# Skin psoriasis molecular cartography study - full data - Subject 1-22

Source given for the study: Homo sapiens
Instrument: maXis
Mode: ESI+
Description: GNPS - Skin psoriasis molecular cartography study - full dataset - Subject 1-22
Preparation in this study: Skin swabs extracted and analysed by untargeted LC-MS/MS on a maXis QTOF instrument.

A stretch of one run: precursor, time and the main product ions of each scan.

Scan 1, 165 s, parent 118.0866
Major: 118.0868
Moderate: 118.3587
Minor: 118.3738

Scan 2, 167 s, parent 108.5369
Major: 77.0740,89.5135,90.9467,97.5108,98.5108
Minor: 106.8424

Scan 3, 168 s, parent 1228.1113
Major: 307.1108,922.0054
Moderate: 221.0696,238.0800,239.0739,289.1079,306.2383,308.1199,370.9703,453.9453,490.3484,732.8845,768.0684,907.8949

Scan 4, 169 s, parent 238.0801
Major: 137.1369,169.0521,221.9989,238.0782
Moderate: 114.1385,157.1001,178.9987,218.9585,235.1131

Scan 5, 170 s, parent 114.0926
Major: 113.0928,114.0911
Moderate: 113.5510

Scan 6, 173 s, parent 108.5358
Major: 87.0035,96.0090,105.0153,106.0364

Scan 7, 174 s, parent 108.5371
Major: 98.5113,99.5373
Moderate: 87.0043,89.5098,90.9468,97.5128

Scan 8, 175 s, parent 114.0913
Major: 97.0657,114.0908,114.0943

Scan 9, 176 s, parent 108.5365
Major: 87.0054,96.0127,98.5104
Moderate: 87.6500

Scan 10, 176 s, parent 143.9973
Major: 102.0340,125.9847,126.9213,143.9998

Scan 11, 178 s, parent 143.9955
Major: 83.0842,84.9602,91.0302,111.0378,125.9891
Moderate: 120.9813,131.9123

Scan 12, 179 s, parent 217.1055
Major: 139.0759,217.1065
Moderate: 113.0621,164.9831,171.1033,174.9551,199.1401,200.1485

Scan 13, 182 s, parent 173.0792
Major: 109.0982,125.9624,142.9640,173.0788

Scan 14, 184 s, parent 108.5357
Major: 87.0026,96.0071

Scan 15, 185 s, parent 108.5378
Major: 96.0090,98.5115,100.0338
Moderate: 97.5403,98.5540,98.5718,98.6014,98.7376

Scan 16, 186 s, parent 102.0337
Major: 79.0190,84.9574,88.0227,97.0278
Moderate: 88.0674,91.0321,100.0278,100.1014

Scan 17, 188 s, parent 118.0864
Major: 118.0857
Moderate: 89.9222,100.0776,102.2369

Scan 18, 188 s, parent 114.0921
Major: 114.0906
Moderate: 103.0123

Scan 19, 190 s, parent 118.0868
Major: 118.0878
Moderate: 101.0624

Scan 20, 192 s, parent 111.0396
Major: 87.0053,88.0226,99.0118

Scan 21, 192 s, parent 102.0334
Major: 79.0204,84.0145,88.0229,91.0321,100.0318
Moderate: 88.0879,97.0256

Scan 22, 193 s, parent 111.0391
Major: 87.0043,96.0051,97.0265,98.0101,99.0104,100.0358,111.0357

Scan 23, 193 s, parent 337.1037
Major: 193.1598,337.1027
Moderate: 95.0472,97.1029,197.1226,205.1290,239.0310,243.0370,249.0395,265.2184,277.1437,279.1230,285.0292,319.1176

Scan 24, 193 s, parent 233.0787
Major: 93.0672,173.0853,174.1016,181.0552,193.0824,195.9103,207.0553,217.1004

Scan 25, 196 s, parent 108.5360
Major: 90.9524,98.5123,100.2187
Minor: 80.5523,100.3401

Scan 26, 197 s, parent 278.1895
Major: 105.0683,191.0822,199.0924,203.0897,212.9929,236.9455,254.0114,259.0740,260.9460
Moderate: 107.1118,149.0190,235.7353

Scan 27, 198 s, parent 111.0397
Major: 79.0166,87.0032,96.0090,97.0304,99.0133

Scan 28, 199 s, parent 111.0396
Major: 87.0087,99.0121,102.8992,108.0169

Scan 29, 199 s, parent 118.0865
Major: 95.0162,118.0856

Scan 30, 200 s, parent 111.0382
Major: 77.9965,87.0034,88.0235,96.0093,97.0304,98.0021,98.0179,99.0115,108.0177,109.0399,111.0356

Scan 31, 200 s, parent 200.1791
Major: 105.0377,156.1376,183.1494
Moderate: 90.9979,103.0787,133.0265,138.9047,153.9514,155.0486,162.9136,165.1669,184.1541
Minor: 156.1868

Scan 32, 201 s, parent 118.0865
Major: 98.9867,100.0258,118.0885

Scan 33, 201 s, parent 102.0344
Major: 79.0194,88.0232,97.0295,99.0223
Moderate: 84.9592,88.0991,91.0264,91.9524,97.0128

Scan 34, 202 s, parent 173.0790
Major: 97.9923,136.0727,139.0149,145.0872,151.0718,161.0843,173.0791
Moderate: 113.0938,131.0051

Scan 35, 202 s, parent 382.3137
Major: 183.1503
Moderate: 97.0637,143.0947,156.1368,182.9512,183.1749,184.1587,242.0957,320.1126,322.9072,339.1056,339.2191,341.2358,367.2733

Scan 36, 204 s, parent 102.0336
Major: 88.0227,97.0291

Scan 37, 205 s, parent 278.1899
Major: 117.0711,141.0901,159.0071,161.0567,180.0829,205.1092,220.1280,233.1352,236.0561,245.1212,256.9635

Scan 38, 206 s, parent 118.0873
Major: 118.0858
Moderate: 80.9938,82.0114,98.9848,99.9543

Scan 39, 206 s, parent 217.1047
Major: 217.1054
Moderate: 125.0960,173.0802

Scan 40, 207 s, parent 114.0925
Major: 91.5431,99.0243,114.0917

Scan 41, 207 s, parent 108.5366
Major: 87.0054,88.5120,98.0140,98.5122

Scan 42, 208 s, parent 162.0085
Major: 105.0377,125.0937,139.9875,143.9964,162.0065
Moderate: 125.9846,138.9985,145.8473

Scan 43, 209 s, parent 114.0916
Major: 114.0927
Moderate: 91.5411

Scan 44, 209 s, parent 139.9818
Major: 80.9418,82.0293,84.9618,102.9670,116.9646,120.9781,121.9717,132.9807,139.9799

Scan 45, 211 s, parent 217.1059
Major: 107.9653,148.9730,152.0803,176.9514,181.0820,183.0993,198.0000,217.1076
Moderate: 201.1144

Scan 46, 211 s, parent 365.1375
Major: 187.2136,202.1051,202.9709,270.0447,272.8483,305.1992,309.1188,309.2027,314.1512,323.2183,349.2105,359.2450,363.1781,365.1400

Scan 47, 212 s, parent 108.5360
Major: 87.0053,98.5113
Moderate: 90.9468,100.2884
Minor: 98.5560

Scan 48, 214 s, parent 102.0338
Major: 79.0164,88.0222,89.0233,97.0305
Minor: 88.0674

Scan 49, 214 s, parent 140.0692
Major: 84.9574,102.9701,116.9657,120.9816,126.9572,140.0686
Moderate: 118.1555,127.9896

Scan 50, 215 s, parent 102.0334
Major: 79.0174,88.0233,94.0459,97.0330

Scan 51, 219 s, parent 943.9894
Major: 943.9964
Moderate: 239.1878,279.1595,442.0967,453.9414,479.0267,560.2393,564.8552,634.3186,638.8578,650.8116,677.9524,871.8889,932.6812

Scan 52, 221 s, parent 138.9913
Major: 94.1906,102.9699,107.5073,111.1153
Moderate: 121.3775

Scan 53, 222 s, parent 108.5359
Major: 87.0035,98.5113,99.0026

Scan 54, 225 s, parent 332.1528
Major: 149.0598,206.0867,227.0598,299.2171,330.1924
Moderate: 150.0610,256.0368,313.2426

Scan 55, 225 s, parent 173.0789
Major: 115.0941,131.9329,139.0525,149.9451,173.0825
Moderate: 150.0108,150.0279,156.8386
Minor: 77.9597

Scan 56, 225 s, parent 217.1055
Major: 80.9508,83.0208,101.0584,181.1140,199.1373,200.9931,217.1062
Moderate: 198.1146,198.9858

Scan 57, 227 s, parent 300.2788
Major: 82.9428,140.1446,300.2765
Moderate: 92.9272

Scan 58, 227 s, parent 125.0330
Major: 106.9472,108.1326,113.0325

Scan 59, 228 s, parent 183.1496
Major: 97.9687,116.9764,141.9579,156.1369,159.9699,167.1067,183.1507
Moderate: 97.9943,131.9717,145.0753,156.1621,157.1425,162.0109,177.9790

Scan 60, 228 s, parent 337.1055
Major: 89.0589,101.0584,143.0876,193.0797,276.1682,292.6885,307.1122,319.0146,337.1055
Moderate: 231.0311,234.0018,238.0362,254.9406,335.1781

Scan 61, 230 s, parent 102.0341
Major: 80.0180,84.9592,88.0237,90.8691
Moderate: 79.0429

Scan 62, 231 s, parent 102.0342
Major: 79.0189,88.0249,97.0288,97.0345,100.0358

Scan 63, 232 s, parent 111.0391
Major: 84.9739,88.0208,96.0101,97.0298,99.0130,106.0303
Moderate: 86.9998,98.8523,109.0317

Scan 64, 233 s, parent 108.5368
Major: 89.5041,90.9449,98.5107
Moderate: 100.4657

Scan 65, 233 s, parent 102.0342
Major: 79.0177,84.9611,85.0289,88.0226,95.0298,97.0109,97.0297,100.0358

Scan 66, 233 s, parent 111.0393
Major: 87.0026,88.0212,89.0196,96.0068,97.0295,99.0132,100.0338,102.0401,111.0409
Moderate: 98.9650,107.9839

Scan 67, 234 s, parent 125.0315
Major: 83.0588,101.0304,125.0327

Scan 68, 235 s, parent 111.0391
Major: 77.9965,79.0154,87.0022,88.0213,96.0109,97.0109,97.0285,99.0124,100.0278,100.0497
Moderate: 100.1292,100.8726

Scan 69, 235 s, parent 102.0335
Major: 79.0164,88.0234,97.1088

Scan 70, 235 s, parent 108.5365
Major: 81.0671,98.5114
Moderate: 87.0090

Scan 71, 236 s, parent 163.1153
Major: 74.9302,75.0266,82.9447,84.9610,102.9718,103.0586,139.0477,139.9799,140.0599,141.0073,146.0586,163.1155
Moderate: 127.0736

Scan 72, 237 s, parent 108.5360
Major: 86.0032,87.0053,96.0070,98.0179

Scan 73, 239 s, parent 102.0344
Major: 79.0169,88.0235,89.9994,91.0225
Moderate: 84.9573,97.0252

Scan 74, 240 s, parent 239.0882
Major: 89.0589,105.0295,163.0710,181.0818,195.1818,196.9857,214.0356,219.9685,221.0962,234.0685,239.0896

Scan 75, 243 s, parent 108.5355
Major: 87.0042,96.0104,102.0922
Moderate: 95.0085,102.0038

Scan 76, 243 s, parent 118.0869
Major: 101.0024,118.0878

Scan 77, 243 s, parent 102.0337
Major: 79.0164,88.0238,97.0291
Moderate: 97.0755

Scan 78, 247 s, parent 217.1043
Major: 114.9641,125.0982,165.1314,217.1005

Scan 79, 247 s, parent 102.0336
Major: 79.0200,84.9630,87.9686,88.0208,88.0395,89.0196,97.0279,98.0259

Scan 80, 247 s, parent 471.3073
Major: 104.9930,191.0603,202.1082,202.1391,217.1299,270.2082,315.1528,331.1829,371.2154,453.2938,471.3042
Moderate: 273.1703,302.2061,332.1897

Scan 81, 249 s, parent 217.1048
Major: 111.0462,113.0601,123.0500,151.0573,157.0803,164.0475,197.0111,217.1073

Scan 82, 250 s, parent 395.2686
Major: 118.0855
Moderate: 119.0911,119.9841,120.0495,233.0509,234.1356,272.1427,280.1834,290.1840,292.0970,311.9492,360.1648,377.3344
Minor: 343.9367

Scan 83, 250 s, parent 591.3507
Major: 278.1897
Moderate: 111.0482,114.0918,205.0998,218.0035,233.1343,234.1324,278.2294,278.3264,279.1944,279.2359
Minor: 290.9735,307.8617,548.1139

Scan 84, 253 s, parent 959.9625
Major: 140.0646,211.0303,358.0438,450.7954,481.4706,541.7053,555.2952,624.7467,758.7531,781.9929,812.8103,835.1274,853.7982,959.9654

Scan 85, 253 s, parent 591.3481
Major: 83.0588,105.0683,140.1470,191.0849,218.1150,241.0761,273.0058,276.8690,278.1880,461.8235,473.1535,514.8048,518.7228,587.5299

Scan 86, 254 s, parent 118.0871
Major: 101.0584,118.0856
Moderate: 82.9429

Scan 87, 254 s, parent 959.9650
Major: 322.0147,344.9622,908.9136,959.9661
Moderate: 195.0458,276.8855,482.7712,577.0196,647.1345,647.1902,755.6294,815.0220,847.9990,894.1644

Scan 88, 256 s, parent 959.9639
Major: 233.0782,282.9053,299.1895,385.0153,456.0997,479.8493,514.1195,639.7373,798.9672,801.2390,871.7008,959.9594
Moderate: 223.0979,763.1238

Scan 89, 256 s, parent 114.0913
Major: 114.0926
Moderate: 97.0598

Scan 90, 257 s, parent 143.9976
Major: 84.9611,88.0226,91.0245,104.0094,108.9860,111.0357,125.9880,133.0541,143.9950
Moderate: 97.0226,113.1129

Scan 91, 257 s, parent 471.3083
Major: 102.0910,125.1249,127.0759,149.0943,152.9469,200.1317,225.1050,233.0783,313.2076,373.1487,398.4238,404.8380,437.0577,471.3052
